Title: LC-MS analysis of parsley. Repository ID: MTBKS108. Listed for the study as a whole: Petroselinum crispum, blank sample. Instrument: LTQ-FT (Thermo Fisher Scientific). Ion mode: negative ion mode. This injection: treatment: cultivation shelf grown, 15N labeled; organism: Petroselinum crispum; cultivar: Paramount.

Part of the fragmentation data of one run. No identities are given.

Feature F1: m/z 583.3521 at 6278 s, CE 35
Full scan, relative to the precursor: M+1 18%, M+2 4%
255.313:277 298.880:252 486.455:137 506.654:156 508.492:241 515.326:315 521.721:385 527.462:245 536.958:321 538.826:531 539.459:227 564.790:999 565.782:437 567.554:175

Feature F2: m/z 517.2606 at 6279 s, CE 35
408.136:29 419.388:24 455.288:26 460.398:42 463.333:999 467.480:27 473.546:113 475.469:125 480.962:37 489.371:28 490.377:39 499.505:179 501.393:103 509.271:24

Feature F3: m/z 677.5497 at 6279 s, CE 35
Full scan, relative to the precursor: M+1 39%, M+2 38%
341.259:94 509.448:249 520.779:164 577.643:203 601.329:93 605.436:116 615.783:403 623.368:86 631.582:208 633.658:425 639.507:107 641.380:159 659.669:999 660.807:88

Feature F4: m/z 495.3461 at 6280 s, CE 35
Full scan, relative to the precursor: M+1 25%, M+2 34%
211.193:46 313.979:33 423.443:35 431.139:999 436.391:24 449.423:56 451.263:87 459.363:71 477.311:486 478.476:79 479.689:90

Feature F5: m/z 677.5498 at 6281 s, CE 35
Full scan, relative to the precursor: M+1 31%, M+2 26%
387.134:75 463.530:112 593.049:146 601.389:58 603.592:57 609.176:60 617.105:69 619.850:124 622.958:71 631.493:150 633.532:252 641.374:78 645.570:309 659.564:999

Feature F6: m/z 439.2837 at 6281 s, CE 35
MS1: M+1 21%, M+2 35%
271.236:128 341.290:278 355.327:96 369.381:138 379.444:234 381.375:293 382.441:151 395.353:149 396.317:120 397.225:896 404.739:207 411.404:243 423.272:999 437.229:114

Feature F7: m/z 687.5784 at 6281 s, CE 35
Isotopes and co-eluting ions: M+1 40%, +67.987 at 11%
204.083:33 279.247:71 345.164:24 589.295:23 641.684:999 643.482:21 669.805:49

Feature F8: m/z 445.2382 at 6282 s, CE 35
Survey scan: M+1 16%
150.920:38 353.280:73 357.380:47 381.051:999 399.172:37 401.416:108 405.415:22 407.494:101 408.316:28 409.316:45 413.229:36 417.168:52 426.653:63 427.292:28

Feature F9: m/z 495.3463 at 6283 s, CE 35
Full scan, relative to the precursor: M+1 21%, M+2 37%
431.007:999 433.445:110 449.403:56 451.493:40 467.446:37 475.512:38 476.454:71 477.492:251 478.391:87 479.348:26 480.081:37

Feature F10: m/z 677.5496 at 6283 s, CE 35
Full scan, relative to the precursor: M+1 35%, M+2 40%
497.356:148 543.525:145 592.690:150 613.079:107 619.272:118 623.255:119 630.808:191 633.114:562 633.746:237 641.461:234 645.565:206 659.620:999 660.383:124 662.680:173

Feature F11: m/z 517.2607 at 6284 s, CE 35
279.316:41 289.298:28 349.139:26 389.319:67 411.788:37 417.368:21 457.529:52 459.362:21 463.424:999 473.351:89 475.458:120 499.363:154 501.523:65 502.523:48

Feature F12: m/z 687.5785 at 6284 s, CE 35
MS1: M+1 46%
279.259:81 280.326:131 281.344:53 301.021:22 625.822:34 641.748:999 643.500:56 651.362:45

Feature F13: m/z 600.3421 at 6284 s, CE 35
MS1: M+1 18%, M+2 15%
271.188:64 389.343:71 458.810:49 528.438:81 531.517:28 554.313:90 555.320:89 556.483:123 564.338:470 568.541:35 581.453:999 582.548:651 583.351:45 585.687:58

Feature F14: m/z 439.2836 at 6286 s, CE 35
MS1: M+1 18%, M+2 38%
243.037:152 340.043:146 372.044:178 375.650:129 379.444:197 381.366:258 393.725:425 395.335:988 404.157:213 409.354:174 411.656:196 420.152:209 421.327:999 422.328:193

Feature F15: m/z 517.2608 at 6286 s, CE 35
263.310:50 265.084:58 338.245:25 401.239:20 449.441:20 463.363:999 467.440:22 469.439:21 473.362:77 474.373:67 475.320:84 499.365:166 502.566:39

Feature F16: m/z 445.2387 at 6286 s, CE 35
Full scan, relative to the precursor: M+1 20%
191.059:45 355.197:45 357.088:53 381.127:999 399.194:168 400.325:65 401.379:202 407.338:159 409.377:113 413.087:50 417.228:80 418.338:46 426.521:41 427.441:89

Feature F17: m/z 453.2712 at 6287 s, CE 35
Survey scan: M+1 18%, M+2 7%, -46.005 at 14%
407.473:113 408.430:999 435.344:30 436.327:27

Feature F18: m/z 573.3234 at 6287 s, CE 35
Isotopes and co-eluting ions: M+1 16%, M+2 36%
484.761:22 519.422:999 520.587:178 521.584:500 531.568:39 539.166:56 557.541:52

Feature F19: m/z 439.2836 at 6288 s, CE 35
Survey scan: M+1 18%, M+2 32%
185.041:118 215.014:228 313.221:370 327.150:200 377.328:377 381.259:407 383.362:220 385.424:434 392.893:390 393.723:478 395.290:788 403.274:167 418.345:219 421.514:999

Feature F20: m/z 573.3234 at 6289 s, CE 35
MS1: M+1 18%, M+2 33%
519.553:999 529.397:23 555.524:34

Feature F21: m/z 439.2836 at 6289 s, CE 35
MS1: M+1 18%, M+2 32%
216.798:155 268.121:370 317.009:165 319.385:190 351.323:392 353.429:168 378.421:218 383.432:343 387.241:506 396.193:310 397.295:999 413.340:313 422.994:501 423.799:343

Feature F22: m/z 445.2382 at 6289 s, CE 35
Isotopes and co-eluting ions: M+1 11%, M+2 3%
257.223:44 331.346:21 365.427:34 373.279:24 381.003:999 385.465:28 399.300:99 400.408:31 401.338:82 407.501:66 413.358:67 427.106:129 428.136:27 430.129:27

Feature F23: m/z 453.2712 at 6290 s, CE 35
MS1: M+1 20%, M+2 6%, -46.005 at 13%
407.326:126 408.333:999 436.135:60

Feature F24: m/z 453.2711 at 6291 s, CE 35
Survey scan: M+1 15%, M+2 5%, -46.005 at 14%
407.367:999 435.110:47

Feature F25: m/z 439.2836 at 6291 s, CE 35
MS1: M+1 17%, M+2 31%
269.315:156 341.662:79 351.360:82 355.247:231 367.200:485 371.211:183 381.233:164 384.716:81 393.380:514 395.422:637 409.383:90 421.294:999 422.447:130 435.078:86

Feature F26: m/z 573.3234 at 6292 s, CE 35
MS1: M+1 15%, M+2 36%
519.519:999 529.162:24 555.612:29

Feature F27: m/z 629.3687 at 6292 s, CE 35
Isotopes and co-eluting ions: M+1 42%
611.489:999

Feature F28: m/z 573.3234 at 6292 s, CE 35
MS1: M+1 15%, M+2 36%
519.486:999 520.576:144 521.462:484 529.131:35 531.410:25 556.606:34 557.528:65 558.138:25

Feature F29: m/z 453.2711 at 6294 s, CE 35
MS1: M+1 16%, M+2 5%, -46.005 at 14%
407.318:999 435.000:42

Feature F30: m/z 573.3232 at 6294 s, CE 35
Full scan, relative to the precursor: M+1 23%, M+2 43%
519.578:999 555.315:46

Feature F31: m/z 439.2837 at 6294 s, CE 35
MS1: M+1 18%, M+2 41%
197.027:140 246.980:111 275.154:91 320.940:212 333.308:81 347.292:162 381.373:193 383.367:130 384.272:123 403.344:93 405.360:94 409.489:81 411.162:89 423.444:999

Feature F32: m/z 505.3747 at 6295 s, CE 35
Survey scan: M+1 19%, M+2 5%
459.466:999 461.385:53 487.258:80 489.518:24

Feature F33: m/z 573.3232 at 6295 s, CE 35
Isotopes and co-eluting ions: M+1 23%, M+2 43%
519.541:999 520.618:38 521.502:669 539.220:48 557.563:29

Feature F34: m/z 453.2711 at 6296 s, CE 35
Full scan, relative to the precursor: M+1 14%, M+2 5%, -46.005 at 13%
407.389:999 434.992:42

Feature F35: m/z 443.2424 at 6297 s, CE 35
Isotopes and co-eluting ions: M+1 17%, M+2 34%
191.146:141 265.161:127 270.962:101 287.261:177 303.268:114 353.296:121 375.210:231 381.472:470 387.463:222 396.317:119 398.343:490 399.446:999 407.381:937 425.222:615

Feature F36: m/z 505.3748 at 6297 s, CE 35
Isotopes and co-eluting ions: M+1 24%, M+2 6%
447.493:24 459.503:999 461.492:45 469.467:24

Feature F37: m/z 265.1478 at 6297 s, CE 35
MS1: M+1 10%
79.930:999 179.152:165 181.104:101 193.143:184 197.045:266 221.016:291 224.214:88 237.202:491 247.290:588

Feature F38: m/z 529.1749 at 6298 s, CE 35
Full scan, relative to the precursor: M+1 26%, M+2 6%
293.310:139 345.254:252 424.296:254 443.263:419 445.275:138 461.277:198 467.441:160 473.667:315 479.258:490 494.159:165 497.224:870 501.209:454 511.262:999 524.445:142

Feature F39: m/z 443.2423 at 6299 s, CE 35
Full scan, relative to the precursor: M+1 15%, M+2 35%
176.063:181 284.025:118 291.176:101 315.153:99 337.357:183 381.748:116 387.394:563 396.700:115 397.315:155 399.191:999 401.200:197 407.422:736 424.436:300 425.252:636

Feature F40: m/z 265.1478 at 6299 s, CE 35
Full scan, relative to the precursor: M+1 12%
96.899:999

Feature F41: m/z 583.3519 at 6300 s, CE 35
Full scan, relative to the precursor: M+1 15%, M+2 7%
427.156:342 483.685:350 495.432:351 496.581:235 499.402:999 513.981:617 519.582:219 536.815:244 537.495:250 539.298:410 547.523:212 555.310:214 565.498:690 567.980:273

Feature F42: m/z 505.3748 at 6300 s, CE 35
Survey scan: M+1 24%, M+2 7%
459.451:999 461.026:35 487.254:32 487.926:21 489.296:34

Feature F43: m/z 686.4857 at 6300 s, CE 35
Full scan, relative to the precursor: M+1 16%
256.310:137 279.281:999 280.299:451 423.479:116 448.363:24 461.273:31 469.411:20 586.657:26 600.516:44 640.399:40 650.605:24 668.484:76 670.539:28

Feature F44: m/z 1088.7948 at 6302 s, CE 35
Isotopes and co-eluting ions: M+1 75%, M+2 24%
712.704:142 758.435:237 1042.677:689 1043.708:999

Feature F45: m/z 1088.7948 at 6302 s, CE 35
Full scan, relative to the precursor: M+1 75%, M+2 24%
712.639:43 713.863:94 758.519:296 759.462:636 999.461:56 1043.560:999 1044.429:808 1045.073:167

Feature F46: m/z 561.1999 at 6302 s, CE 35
202.101:403 269.193:362 309.004:187 365.370:523 455.826:255 457.144:643 459.668:611 499.777:999 507.229:396 515.380:362 542.630:469

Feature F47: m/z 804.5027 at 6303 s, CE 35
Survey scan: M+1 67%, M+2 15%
422.980:34 475.461:48 759.519:371 760.554:999 777.044:36 778.178:50 778.861:40

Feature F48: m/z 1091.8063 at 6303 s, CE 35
759.801:70 957.488:106 1044.986:635 1045.866:999 1082.151:88

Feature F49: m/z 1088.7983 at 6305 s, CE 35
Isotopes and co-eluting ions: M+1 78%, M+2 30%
632.444:35 697.761:125 713.246:122 758.299:46 758.902:27 821.181:35 999.533:52 1042.631:245 1043.574:999 1044.264:25

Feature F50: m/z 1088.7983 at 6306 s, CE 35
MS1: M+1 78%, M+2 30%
722.093:88 758.644:36 759.317:385 940.714:133 980.600:32 1044.200:252 1044.941:999 1067.344:65

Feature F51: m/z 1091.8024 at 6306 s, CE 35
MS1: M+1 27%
418.025:257 713.893:234 760.655:848 987.580:585 1046.223:999 1047.434:651 1071.681:585

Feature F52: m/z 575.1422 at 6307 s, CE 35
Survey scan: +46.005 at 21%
487.147:29 501.197:170 519.206:60 530.105:42 531.187:999

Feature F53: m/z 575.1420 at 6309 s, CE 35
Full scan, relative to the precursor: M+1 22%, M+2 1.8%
501.132:185 519.283:38 531.106:999 531.774:21

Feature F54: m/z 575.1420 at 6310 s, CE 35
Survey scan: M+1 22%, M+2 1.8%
458.295:39 488.172:28 501.245:123 502.220:167 519.233:29 520.304:35 531.188:691 532.183:999

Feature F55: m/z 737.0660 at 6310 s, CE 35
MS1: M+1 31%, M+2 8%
547.282:32 591.245:999 603.156:23 647.095:129 663.764:26

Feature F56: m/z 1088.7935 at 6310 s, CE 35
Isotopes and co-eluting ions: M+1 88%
712.534:131 758.489:478 776.490:230 920.543:211 940.201:547 943.383:109 976.228:353 978.955:139 1000.593:399 1042.767:269 1043.619:999 1044.476:106 1072.191:86 1080.319:84

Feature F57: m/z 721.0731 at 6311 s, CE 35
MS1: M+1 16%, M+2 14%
336.944:20 530.980:52 575.252:497 603.089:70 630.969:36 647.039:969 675.934:98 677.089:999 697.563:35 698.311:23

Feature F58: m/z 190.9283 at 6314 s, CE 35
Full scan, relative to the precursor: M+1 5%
146.823:999

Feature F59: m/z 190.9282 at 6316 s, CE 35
146.831:999

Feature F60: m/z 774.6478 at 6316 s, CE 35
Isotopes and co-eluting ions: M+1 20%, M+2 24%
262.863:24 336.796:78 482.724:341 626.962:40 628.543:999 630.378:32 684.487:247 700.464:57 712.522:24 728.444:63 730.041:121 730.927:44 751.232:46 756.236:38

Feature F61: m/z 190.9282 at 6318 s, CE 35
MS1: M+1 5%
146.833:999
